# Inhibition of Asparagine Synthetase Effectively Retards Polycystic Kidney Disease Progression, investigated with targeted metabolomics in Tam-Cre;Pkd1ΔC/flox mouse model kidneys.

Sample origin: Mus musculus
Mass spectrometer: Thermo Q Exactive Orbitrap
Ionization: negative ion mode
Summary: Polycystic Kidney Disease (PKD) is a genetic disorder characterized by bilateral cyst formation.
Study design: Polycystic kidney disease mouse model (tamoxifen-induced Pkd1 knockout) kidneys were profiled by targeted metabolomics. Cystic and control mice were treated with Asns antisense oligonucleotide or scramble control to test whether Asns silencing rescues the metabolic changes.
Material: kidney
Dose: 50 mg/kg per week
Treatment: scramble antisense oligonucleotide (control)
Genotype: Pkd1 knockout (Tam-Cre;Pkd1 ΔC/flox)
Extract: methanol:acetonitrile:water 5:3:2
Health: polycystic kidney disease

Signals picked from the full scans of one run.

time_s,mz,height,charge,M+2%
117,270.208,1.0e5,-,-
117,283.155,8.6e4,-,-
117,578.327,8.4e4,-,-
117,135.043,7.3e4,-,-
117,303.181,7.1e4,-,-
117,69.034,6.8e4,-,-
117,459.260,6.3e4,-,-
117,555.273,7.3e5,1,-
117,496.268,4.6e5,1,-
117,603.376,2.9e5,-,-
117,208.109,2.1e5,-,-
117,655.198,1.4e5,-,-
117,389.189,1.3e5,-,-
117,568.306,1.3e5,-,-
117,399.203,1.0e5,-,-
117,287.186,9.4e4,-,-
117,814.563,6.5e4,-,-
117,507.273,6.2e5,1,-
117,531.273,3.1e5,1,-
117,411.094,2.6e5,-,-
117,183.012,1.2e5,-,-
117,77.792,1.0e5,-,-
117,217.854,8.9e4,-,-
117,82.041,6.9e4,-,-
117,597.305,5.0e5,1,-
117,528.273,1.7e5,-,-
117,557.309,1.7e5,-,-
117,379.156,1.5e5,-,-
117,552.273,1.5e5,-,-
117,357.192,8.4e4,-,-
117,747.565,7.0e4,-,-
117,238.102,6.9e4,-,-
118,78.919,5.1e5,-,-
118,462.299,4.8e5,1,-
118,386.237,4.7e5,1,-
118,410.237,4.3e5,1,-
118,434.237,3.6e5,1,-
118,597.423,1.7e5,-,-
118,617.392,1.6e5,-,-
118,119.035,1.3e5,-,-
118,398.237,1.2e5,-,-
118,543.321,6.4e4,-,-
118,601.323,7.6e5,1,9
118,405.141,5.2e5,-,-
118,138.020,4.0e5,-,-
118,745.550,3.1e5,-,-
118,329.197,2.7e5,-,-
118,522.284,2.3e5,1,-
118,482.289,1.9e5,-,-
118,611.438,1.6e5,-,-
118,432.222,1.5e5,-,-
118,76.304,1.0e5,-,-
118,387.219,8.8e4,-,-
118,408.221,2.8e5,-,-
118,329.176,2.7e5,-,-
118,689.398,2.0e5,1,-
118,317.216,2.0e5,-,-
118,256.192,1.6e5,-,-
118,369.220,1.6e5,-,-
118,209.103,1.4e5,-,-
118,631.407,1.0e5,-,-
118,713.489,8.5e4,-,-
118,331.176,7.7e4,-,-
118,425.110,2.3e5,-,-
118,337.184,1.8e5,-,-
118,329.233,1.6e5,-,-
118,557.288,1.2e5,-,-
118,255.160,1.2e5,-,-
118,393.172,1.1e5,-,-
118,332.174,9.6e4,-,-
118,287.223,8.3e4,-,-
118,287.151,7.2e4,-,-
118,434.258,6.6e4,-,-
119,150.002,6.8e5,-,-
119,483.273,4.5e5,1,-
119,374.200,3.1e5,1,-
119,177.092,1.3e5,-,-
119,81.296,9.0e4,-,-
119,345.155,7.6e4,-,-
119,509.289,6.1e5,1,-
119,366.222,3.5e5,-,-
119,277.145,3.3e5,-,-
119,272.169,3.3e5,1,-
119,323.190,2.5e5,-,-
119,151.149,1.1e5,-,-
119,832.598,1.1e5,-,-
119,474.344,9.3e4,-,-
119,485.279,3.8e5,-,-
119,258.153,2.7e5,-,-
119,760.569,2.2e5,-,-
119,313.145,1.6e5,-,-
119,100.934,1.3e5,-,-
119,526.315,1.2e5,-,-
119,703.413,1.0e5,1,-
119,371.084,7.8e4,-,-
119,415.197,7.7e4,-,-
119,862.560,7.2e4,-,-
120,388.253,5.6e5,1,-
120,409.236,4.3e5,-,-
120,400.216,2.8e5,1,-
120,485.249,2.5e5,2,-
120,529.305,2.2e5,-,-
120,596.393,2.1e5,-,-
120,299.186,1.9e5,-,-
120,295.086,1.3e5,-,-
120,169.087,1.3e5,-,-
120,407.244,1.1e5,-,-
120,792.576,9.8e4,-,-
120,892.607,8.9e4,-,-
120,141.092,8.7e4,-,-
120,433.151,7.1e4,-,-
120,358.122,6.9e4,-,-
120,199.134,4.5e5,-,-
120,653.302,2.5e5,1,-
120,351.217,2.2e5,-,-
120,573.329,1.5e5,-,-
120,612.261,1.1e5,-,-
120,389.292,1.0e5,-,-
120,527.322,9.9e4,-,-
120,638.331,9.7e4,-,-
120,530.301,9.4e4,-,-
120,923.505,7.8e4,-,-
120,269.212,6.8e4,-,-
120,854.592,2.8e5,-,-
120,66.591,2.5e5,-,-
120,604.362,2.3e5,1,-
120,395.244,1.9e5,-,-
120,362.172,1.8e5,-,-
120,643.318,1.8e5,-,-
120,415.234,1.8e5,-,-
120,352.202,1.7e5,-,-
120,439.270,1.5e5,-,-
120,403.196,1.5e5,-,-
120,590.346,1.2e5,-,-
120,269.176,1.2e5,-,-
120,761.581,1.1e5,1,-
120,439.125,1.1e5,-,-
120,367.231,9.1e4,-,-
120,388.216,8.7e4,-,-
120,308.198,8.3e4,-,-
120,699.246,6.8e4,-,-
120,850.559,6.4e4,-,-
120,759.566,5.1e5,-,-
120,842.592,4.8e5,1,-
120,448.274,3.3e5,1,-
120,566.383,2.0e5,1,-
120,619.319,1.6e5,-,-
120,829.579,1.4e5,-,-
120,290.197,1.4e5,-,-
120,483.296,1.2e5,-,-
120,411.242,1.0e5,-,-
120,552.367,7.6e4,-,-
120,500.278,7.3e4,-,-
120,866.591,6.7e4,-,-
121,257.176,3.9e5,-,-
121,474.257,2.6e5,2,-
121,481.295,2.1e5,-,-
121,171.139,1.6e5,-,-
121,435.252,1.5e5,1,-
121,426.232,1.4e5,-,-
121,753.383,1.3e5,-,-
121,870.621,1.3e5,1,-
121,90.731,1.2e5,-,-
121,284.223,1.1e5,-,-
121,597.397,6.8e4,-,-
121,403.213,6.4e5,1,-
121,389.197,5.7e5,1,-
121,165.056,5.2e5,-,-
121,366.221,4.8e5,-,-
121,840.576,1.4e5,-,-
121,888.576,1.3e5,-,-
121,486.257,1.3e5,-,-
121,447.171,6.3e4,-,-
121,417.211,6.1e5,1,-
121,462.257,4.4e5,2,-
121,417.156,3.6e5,1,-
121,353.215,2.2e5,1,-
121,232.098,1.7e5,-,-
121,403.140,1.7e5,-,-
121,285.171,1.2e5,-,-
121,826.560,7.8e4,-,-
121,251.060,6.9e4,-,-
121,427.234,6.5e4,-,-
121,333.207,6.4e4,-,-
121,830.592,7.4e5,1,-
121,321.211,7.0e5,-,-
121,356.226,1.8e5,-,-
121,746.553,1.8e5,-,-
121,406.263,1.6e5,-,-
121,152.035,1.6e5,-,-
121,291.160,1.5e5,-,-
121,321.220,1.4e5,-,-
121,236.105,1.1e5,-,-
121,375.277,8.5e4,-,-
121,305.082,7.7e4,-,-
121,97.328,6.7e4,-,-
122,270.208,6.5e5,1,-
122,425.258,5.9e5,1,-
122,805.580,3.3e5,1,-
122,351.221,2.3e5,-,-
